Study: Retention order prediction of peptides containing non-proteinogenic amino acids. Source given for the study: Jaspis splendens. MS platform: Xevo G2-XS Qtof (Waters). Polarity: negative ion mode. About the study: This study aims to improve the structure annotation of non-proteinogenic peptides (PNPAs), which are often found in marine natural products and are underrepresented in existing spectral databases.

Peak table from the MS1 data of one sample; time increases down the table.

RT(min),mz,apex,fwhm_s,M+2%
0.05,146.936,3.6e2,1,-
0.06,145.927,3.9e2,0,-
0.07,145.932,4.1e2,1,-
0.07,146.944,3.3e2,1,-
0.07,235.925,2.9e2,1,-
0.07,146.937,3.2e2,1,-
0.08,102.950,2.5e2,1,-
0.08,101.942,3.1e2,1,-
0.09,145.929,4.4e2,3,-
0.11,307.854,2.2e2,0,-
0.12,102.950,2.9e2,2,-
0.12,146.937,2.6e2,2,-
0.13,102.945,2.8e2,1,-
0.15,145.932,4.3e2,2,-
0.16,146.938,2.3e2,2,-
0.17,145.929,3.3e2,1,-
0.17,101.940,3.1e2,1,-
0.18,235.932,3.1e2,1,-
0.19,146.935,3.7e2,1,-
0.19,102.948,3.8e2,2,-
0.19,145.929,4.8e2,3,-
0.20,235.921,2.4e2,1,-
0.20,146.941,2.6e2,1,-
0.21,146.933,2.6e2,1,-
0.21,307.855,2.5e2,1,-
0.22,146.939,2.8e2,1,-
0.23,102.951,4.2e2,1,-
0.24,145.932,4.5e2,1,-
0.24,145.937,2.4e2,2,-
0.25,145.927,2.9e2,0,-
0.26,235.924,3.1e2,1,-
0.27,145.936,3.1e2,1,-
0.27,146.935,2.7e2,2,-
0.28,145.929,3.6e2,3,-
0.28,102.947,2.4e2,1,-
0.29,307.858,2.4e2,2,-
0.29,146.941,3.8e2,1,-
0.30,101.943,2.6e2,2,-
0.30,116.928,2.4e2,1,-
0.34,146.939,3.4e2,1,-
0.35,145.930,5.2e2,2,-
0.37,145.926,2.7e2,0,-
0.39,102.948,2.8e2,2,-
0.42,102.946,2.3e2,1,-
0.42,146.938,3.2e2,2,-
0.44,101.940,2.6e2,1,-
0.44,116.925,3.4e2,1,-
0.45,146.944,2.8e2,0,-
0.45,145.927,3.5e2,2,-
0.45,235.927,3.0e2,1,-
0.46,146.938,2.4e2,0,-
0.47,352.860,2.3e2,1,-
0.47,101.941,3.3e2,1,-
0.48,145.934,3.1e2,1,-
0.49,146.939,2.7e2,2,-
0.50,145.930,4.2e2,1,-
0.50,101.942,2.3e2,1,-
0.51,102.948,3.0e2,2,-
0.51,146.938,2.6e2,1,-
0.52,146.942,2.2e2,1,-
0.53,145.926,3.1e2,3,-
0.56,235.930,3.0e2,2,-
0.56,102.946,2.9e2,2,-
0.58,146.940,4.0e2,1,-
0.59,235.922,2.3e2,1,-
0.60,101.940,3.4e2,1,-
0.61,235.928,2.6e2,2,-
0.62,352.849,2.3e2,1,-
0.63,235.923,2.4e2,1,-
0.64,101.938,2.4e2,1,-
0.65,145.934,2.9e2,1,-
0.67,145.930,4.8e2,5,-
0.68,307.856,2.3e2,1,-
0.68,102.947,3.3e2,1,-
0.69,146.937,3.2e2,1,-
0.70,235.924,3.6e2,2,-
0.70,145.935,2.9e2,1,-
0.71,145.932,3.0e2,1,-
0.71,101.943,2.5e2,1,-
0.72,101.940,3.6e2,1,-
0.72,145.936,3.1e2,1,-
0.73,146.945,2.3e2,1,-
0.73,145.927,2.6e2,1,-
0.73,235.928,3.3e2,1,-
0.74,235.920,2.3e2,2,-
0.75,235.926,2.8e2,1,-
0.75,145.933,3.7e2,2,-
0.75,352.840,2.4e2,1,-
0.76,102.947,2.6e2,1,-
0.76,146.936,3.0e2,1,-
0.76,352.852,2.2e2,2,-
0.77,145.927,2.5e2,2,-
0.77,206.978,2.5e2,1,-
0.78,101.941,2.6e2,2,-
0.78,146.940,3.2e2,3,-
0.79,235.930,5.0e2,2,-
0.79,190.924,2.2e2,1,-
0.79,146.934,2.2e2,1,-
0.79,190.931,2.2e2,2,-
0.79,235.925,4.9e2,1,-
0.80,207.932,2.2e2,1,-
0.82,235.928,3.5e2,2,-
0.82,206.973,2.9e2,1,-
0.82,145.940,2.5e2,1,-
0.82,145.928,4.6e2,2,-
0.83,116.928,2.6e2,1,-
0.84,146.935,2.5e2,1,-
0.84,101.942,2.3e2,2,-
0.84,102.946,3.1e2,1,-
0.87,145.930,3.5e2,1,-
0.88,145.929,2.3e2,0,-
0.90,201.803,4.0e2,1,-
0.92,197.821,3.7e2,1,-
0.93,135.902,2.4e2,1,-
0.93,135.897,2.2e2,0,-
0.96,160.840,2.5e2,1,-
0.96,125.871,2.5e2,1,-
0.96,199.809,2.2e2,1,-
0.97,146.940,2.7e2,1,-
0.97,145.936,4.6e2,1,-
0.97,352.854,2.8e2,3,-
0.97,207.833,2.3e2,2,-
0.97,101.941,4.7e2,2,-
0.97,127.869,2.6e2,1,-
0.98,125.874,3.4e2,1,-
0.99,116.929,2.4e2,1,-
1.03,145.934,2.1e2,1,-
1.08,101.939,2.8e2,1,-
1.10,101.938,2.7e2,1,-
1.11,146.937,2.2e2,1,-
1.12,235.926,3.0e2,1,-
1.12,102.946,2.3e2,1,-
1.12,101.946,2.5e2,1,-
1.14,146.937,2.6e2,1,-
1.14,235.933,3.0e2,1,-
1.14,101.940,3.2e2,1,-
1.15,145.931,4.6e2,3,-
1.16,352.841,2.3e2,1,-
1.16,145.925,2.6e2,1,-
1.17,235.927,3.1e2,2,-
1.19,102.951,2.4e2,3,-
1.19,352.855,2.9e2,1,-
1.19,101.941,2.7e2,2,-
1.19,307.858,2.4e2,1,-
1.20,102.948,3.0e2,1,-
1.21,235.928,3.5e2,1,-
1.21,101.940,3.2e2,1,-
1.22,235.923,2.7e2,1,-
1.22,102.948,2.3e2,3,-
1.24,146.936,4.3e2,0,-
1.24,145.930,4.5e2,1,-
1.24,145.934,3.2e2,2,-
1.24,146.931,2.3e2,0,-
1.25,102.952,2.7e2,1,-
1.25,101.944,2.5e2,1,-
1.27,352.854,2.9e2,0,-
1.27,146.938,4.2e2,1,-
1.27,68.997,5.8e2,1,-
1.29,145.934,3.9e2,2,-
1.29,101.941,2.1e2,2,-
1.29,68.999,3.4e2,1,-
1.29,145.928,3.9e2,1,-
1.31,145.931,5.6e2,2,-
1.31,101.940,2.4e2,0,-
1.31,146.939,2.5e2,1,-
1.31,101.945,2.4e2,1,-
1.32,235.927,3.1e2,1,-
1.33,217.859,2.2e2,0,-
1.34,145.941,2.5e2,1,-
1.34,116.927,2.2e2,3,-
1.35,146.935,2.4e2,2,-
1.35,145.932,3.8e2,0,-
1.35,112.988,2.5e2,1,-
1.37,235.932,2.4e2,1,-
1.38,235.925,2.3e2,2,-
1.40,145.934,2.8e2,2,-
1.40,235.930,2.5e2,1,-
1.42,101.941,2.8e2,2,-
1.42,235.923,3.6e2,2,-
1.43,146.937,2.6e2,5,-
1.45,352.855,2.7e2,1,-
1.46,146.940,3.8e2,1,-
1.47,235.927,2.3e2,1,-
1.47,145.929,3.0e2,1,-
1.47,235.921,2.4e2,1,-
1.49,102.947,2.5e2,0,-
1.49,146.935,2.4e2,1,-
1.50,235.924,3.0e2,0,-
1.51,146.940,2.4e2,1,-
1.51,116.929,2.4e2,1,-
1.55,235.927,2.7e2,1,-
1.55,146.935,3.7e2,0,-
1.55,102.948,2.4e2,1,-
1.55,145.936,4.6e2,1,-
1.55,101.942,2.5e2,2,-
1.56,235.925,3.2e2,2,-
1.57,352.855,3.4e2,1,-
1.57,102.946,2.2e2,1,-
1.59,145.930,5.1e2,4,-
1.61,146.937,2.7e2,0,-
1.61,102.947,2.3e2,0,-
1.63,145.933,3.3e2,1,-
1.63,102.947,2.4e2,1,-
1.63,263.869,2.3e2,1,-
1.64,352.852,2.6e2,1,-
1.64,235.924,3.7e2,3,-
1.64,101.939,2.6e2,2,-
1.64,145.928,3.1e2,2,-
1.66,101.943,3.3e2,0,-
1.67,146.936,2.5e2,2,-
1.67,102.949,2.2e2,1,-
1.68,145.925,2.2e2,1,-
1.69,146.938,3.1e2,1,-
1.71,102.948,2.7e2,1,-
1.72,101.940,3.2e2,1,-
1.72,352.850,2.8e2,1,-
1.74,239.899,2.2e2,1,-
1.74,146.945,2.1e2,1,-
1.75,352.852,3.3e2,1,-
1.75,146.936,2.8e2,1,-
1.75,145.927,2.7e2,1,-
1.75,352.859,3.1e2,1,-
1.75,101.941,2.6e2,1,-
1.76,145.935,4.3e2,1,-
1.77,101.937,2.3e2,0,-
1.77,146.941,2.2e2,1,-
1.78,101.938,2.3e2,1,-
1.78,145.926,4.0e2,2,-
1.78,145.937,3.2e2,1,-
1.80,235.924,4.0e2,1,-
1.80,146.936,2.5e2,2,-
1.80,207.936,2.3e2,1,-
1.81,101.942,3.0e2,2,-
1.81,102.948,2.7e2,2,-
1.82,101.937,4.0e2,1,-
1.82,235.924,3.4e2,1,-
1.83,145.931,5.4e2,1,-
1.84,235.927,4.5e2,1,-
1.84,101.944,3.1e2,1,-
1.85,116.928,2.1e2,2,-
1.85,352.853,2.6e2,1,-
1.86,101.942,3.5e2,1,-
1.86,145.930,5.7e2,2,-
1.87,146.941,3.0e2,1,-
1.89,102.948,2.3e2,3,-
1.89,145.926,3.2e2,2,-
1.90,146.941,2.2e2,1,-
1.91,101.937,2.4e2,3,-
1.92,116.932,3.4e2,1,-
1.93,145.929,4.9e2,2,-
1.95,235.931,2.4e2,1,-
1.96,101.939,4.0e2,1,-
1.96,146.942,3.0e2,2,-
1.97,146.939,2.7e2,1,-
1.97,101.944,2.9e2,1,-
1.98,307.864,2.2e2,1,-
2.00,101.943,2.2e2,1,-
2.01,101.939,3.2e2,1,-
2.01,352.853,3.0e2,1,-
2.01,145.928,4.5e2,1,-
2.02,146.942,3.8e2,1,-
2.04,102.947,2.6e2,1,-
2.04,235.922,2.6e2,2,-
2.05,145.927,3.7e2,1,-
2.05,146.939,2.8e2,2,-
2.06,146.935,3.0e2,1,-
2.07,116.928,2.2e2,1,-
2.12,235.928,3.0e2,2,-
2.12,102.949,2.5e2,3,-
2.14,101.941,3.4e2,1,-
2.14,145.940,2.3e2,1,-
2.14,116.927,2.2e2,1,-
2.15,235.920,2.6e2,1,-
2.18,101.944,2.7e2,2,-
2.19,145.928,2.9e2,0,-
2.20,101.940,3.3e2,1,-
2.20,145.932,4.3e2,1,-
2.22,145.929,4.5e2,2,-
2.23,101.941,2.9e2,2,-
2.23,352.847,2.3e2,2,-
2.24,235.928,3.4e2,1,-
2.25,145.934,4.1e2,1,-
2.25,352.854,2.4e2,1,-
2.26,101.938,2.6e2,1,-
2.28,101.942,3.8e2,1,-
2.29,235.929,3.1e2,2,-
2.29,307.859,2.3e2,1,-
2.31,145.930,4.8e2,1,-
2.33,145.926,2.9e2,1,-
2.33,146.940,2.3e2,2,-
2.33,102.949,2.2e2,1,-
2.34,101.942,3.4e2,3,-
2.37,101.940,3.4e2,1,-
2.37,352.856,3.0e2,1,-
2.38,102.949,2.8e2,1,-
2.39,145.932,4.4e2,1,-
2.40,146.941,2.2e2,1,-
2.41,146.937,2.4e2,1,-
2.42,145.931,4.3e2,0,-
2.42,101.941,2.4e2,1,-
2.42,145.926,3.1e2,1,-
2.43,235.928,3.3e2,1,-
2.44,116.928,2.4e2,1,-
2.44,146.937,2.1e2,1,-
2.45,145.926,3.2e2,1,-
2.46,235.925,3.6e2,2,-
2.47,116.932,2.2e2,1,-
2.47,178.978,2.2e2,1,-
2.48,101.941,3.2e2,1,-
2.49,116.926,2.3e2,1,-
2.49,235.931,2.4e2,1,-
2.51,145.928,3.4e2,2,-
2.51,146.941,2.7e2,2,-
2.52,145.932,4.2e2,1,-
2.55,145.934,4.5e2,1,-
2.56,235.925,2.7e2,2,-
2.57,101.941,3.8e2,1,-
2.57,352.858,2.7e2,1,-
2.58,235.920,2.4e2,1,-
2.59,145.933,3.9e2,4,-
2.60,703.203,3.3e2,3,-
2.63,773.179,3.4e2,2,-
2.64,102.947,3.0e2,1,-
2.64,101.941,2.9e2,2,-
2.64,235.929,3.0e2,1,-
2.65,795.169,2.5e2,1,-
2.65,773.169,5.0e2,1,-
2.66,723.752,3.5e2,0,-
2.66,703.703,5.1e2,1,-
2.66,1447.904,3.6e2,1,-
2.66,750.179,2.8e2,1,-
2.66,795.183,2.2e2,1,-
2.67,795.168,3.3e2,1,-
2.67,725.707,2.8e2,1,-
2.67,795.684,3.3e2,1,-
2.67,774.671,3.5e2,1,-
2.67,683.740,2.8e2,1,-
2.67,703.714,5.9e2,3,-
2.67,1448.926,5.6e2,2,-
2.67,684.230,2.7e2,2,-
2.67,682.724,2.3e2,1,-
2.68,1446.942,4.1e2,1,-
2.68,751.171,3.1e2,1,-
2.68,720.707,2.3e2,1,-
2.68,796.664,2.7e2,1,-
2.68,1447.910,5.9e2,2,-
2.68,718.702,2.7e2,1,-
2.68,1448.108,2.5e2,1,-
2.68,720.696,2.2e2,1,-
2.68,703.236,5.1e2,1,-
2.68,684.738,3.6e2,1,-
2.68,718.695,2.9e2,1,-
2.68,718.721,2.5e2,1,-
2.68,1447.748,2.3e2,1,-
2.68,1446.926,4.9e2,2,-
2.68,1446.463,3.0e2,1,-
2.68,750.677,2.8e2,1,-
2.68,1447.073,2.2e2,1,-
2.69,751.190,3.5e2,0,-
2.69,684.222,2.5e2,1,-
2.69,1405.455,2.4e2,1,-
2.69,683.222,2.4e2,1,-
2.69,774.168,5.4e2,1,-
2.69,773.185,5.1e2,2,-
2.69,720.211,2.8e2,1,-
2.69,724.694,5.3e2,1,-
2.69,1448.472,5.3e2,1,-
2.69,1448.881,2.4e2,1,-
2.69,235.930,2.2e2,1,-
2.69,1494.432,2.2e2,1,-
2.69,719.684,3.3e2,1,-
2.69,772.697,2.7e2,1,-
2.69,1446.904,2.6e2,1,-
2.69,719.708,3.7e2,1,-
2.69,774.669,3.1e2,1,-
2.70,718.712,3.4e2,1,-
2.70,774.159,3.5e2,1,-
2.70,683.725,3.0e2,1,-
2.70,1404.436,2.3e2,3,-
2.70,750.162,2.2e2,1,-
2.71,796.167,2.4e2,1,-
2.71,772.688,2.9e2,1,-
2.71,235.922,2.8e2,1,-
2.71,773.152,2.4e2,1,-
2.71,102.952,2.3e2,1,-
2.71,773.689,3.2e2,1,-
2.72,145.932,4.9e2,1,-
2.72,1447.439,2.8e2,1,-
2.72,774.191,2.3e2,1,-
2.72,719.695,2.2e2,1,-
2.72,1448.469,3.2e2,1,-
2.73,683.725,2.5e2,1,-
2.73,772.667,3.0e2,1,-
2.74,145.927,3.0e2,1,-
2.75,131.074,2.3e2,1,-
2.75,703.221,4.1e2,2,-
2.76,146.942,2.7e2,1,-
2.76,723.720,3.8e2,1,-
2.77,703.193,2.4e2,0,-
2.77,116.926,2.4e2,1,-
